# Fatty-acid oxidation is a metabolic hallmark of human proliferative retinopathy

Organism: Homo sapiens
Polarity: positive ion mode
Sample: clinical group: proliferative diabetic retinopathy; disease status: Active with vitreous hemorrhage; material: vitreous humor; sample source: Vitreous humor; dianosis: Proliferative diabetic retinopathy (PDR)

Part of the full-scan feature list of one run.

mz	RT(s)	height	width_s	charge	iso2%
488.325	78	1.5e5	5	1	-
394.353	78	1.1e5	8	1	-
460.294	78	1.5e5	7	1	-
385.292	78	1.2e5	5	1	-
380.337	79	2.4e5	7	1	-
465.249	79	2.1e5	5	1	-
363.310	79	1.8e5	7	1	-
217.107	80	1.1e6	7	-	-
338.342	82	1.6e5	49	-	-
385.178	82	1.1e5	6	-	-
127.039	82	1.1e5	7	-	-
123.079	83	6.7e5	3	-	-
85.040	83	1.3e5	7	-	-
141.110	83	1.2e5	71	-	-
512.268	84	1.4e5	3	1	-
466.410	84	3.7e5	4	1	-
230.140	84	1.1e5	83	-	-
371.163	85	1.5e5	6	1	-
546.367	85	1.5e5	4	1	-
532.352	85	1.2e5	4	1	-
471.366	85	1.2e5	8	1	-
214.084	85	1.2e5	27	-	-
457.350	85	1.1e5	8	1	-
217.107	85	1.1e6	3	-	-
452.395	85	3.6e5	4	1	-
438.379	85	2.0e5	5	1	-
475.135	85	1.7e5	5	1	-
173.081	85	1.4e5	3	-	-
357.147	85	1.2e5	7	1	-
424.363	86	3.3e5	4	1	-
82.053	86	8.1e5	6	-	-
123.079	86	7.0e5	2	1	-
85.076	86	7.0e5	2	-	-
110.060	86	4.0e5	5	1	-
81.045	86	2.8e5	2	-	-
110.071	86	2.4e5	2	-	-
173.081	87	1.1e5	3	-	-
416.316	88	3.0e5	3	1	-
217.107	89	1.0e6	6	-	-
85.076	91	5.5e5	2	-	-
123.079	91	4.5e5	2	-	-
110.071	91	2.1e5	3	-	-
424.363	91	2.7e5	3	1	-
429.319	91	1.6e5	3	1	-
475.297	93	1.5e5	4	1	-
214.085	93	1.2e5	2	-	-
85.076	94	5.0e5	2	-	-
796.740	94	2.3e5	5	1	16
110.071	94	1.6e5	4	-	-
307.096	94	1.3e5	3	-	-
794.724	95	3.0e5	5	1	-
780.708	95	2.0e5	4	1	-
792.708	95	1.9e5	5	1	-
768.708	95	1.9e5	6	1	-
782.724	95	1.6e5	5	1	18
766.692	95	1.6e5	4	1	-
754.692	95	1.1e5	5	1	-
740.676	95	1.1e5	4	1	-
684.614	96	1.4e5	5	1	-
666.618	96	1.2e5	6	-	-
607.566	96	1.2e5	5	1	-
367.336	96	3.5e5	5	1	26
690.618	96	2.0e5	5	1	-
656.583	96	2.0e5	6	1	-
628.551	96	1.7e5	5	1	-
383.331	96	1.6e5	13	1	-
698.255	96	1.3e5	5	3	-
684.203	97	9.5e5	4	1	36
776.232	97	8.5e5	4	1	42
758.222	97	4.2e5	5	1	38
624.236	97	2.2e5	4	1	28
714.588	97	1.7e5	4	1	-
303.134	97	1.5e5	4	-	-
712.609	97	1.5e5	5	1	-
600.520	97	1.5e5	4	-	-
726.624	97	1.3e5	5	1	-
577.519	97	1.2e5	8	-	-
301.118	97	5.9e5	5	1	-
532.440	97	2.5e5	4	1	-
572.489	97	1.8e5	5	1	-
544.457	98	4.4e5	5	1	-
510.437	98	4.3e5	3	1	-
515.413	98	4.0e5	4	1	-
700.572	98	1.4e5	4	-	-
244.079	98	1.4e5	5	-	-
702.214	98	1.4e6	3	1	37
516.426	98	8.5e5	4	1	-
496.421	98	4.8e5	3	1	-
564.429	98	3.7e5	4	1	-
204.087	98	3.6e5	6	-	-
73.716	98	2.7e5	3	-	-
186.076	98	2.3e5	5	-	-
680.480	98	2.3e5	4	1	-
429.089	98	2.1e5	8	-	-
670.562	98	2.1e5	5	1	-
708.511	98	2.0e5	5	1	-
684.577	98	1.6e5	5	1	-
551.504	98	1.6e5	7	-	-
523.472	98	1.4e5	9	-	-
686.557	98	1.4e5	5	1	-
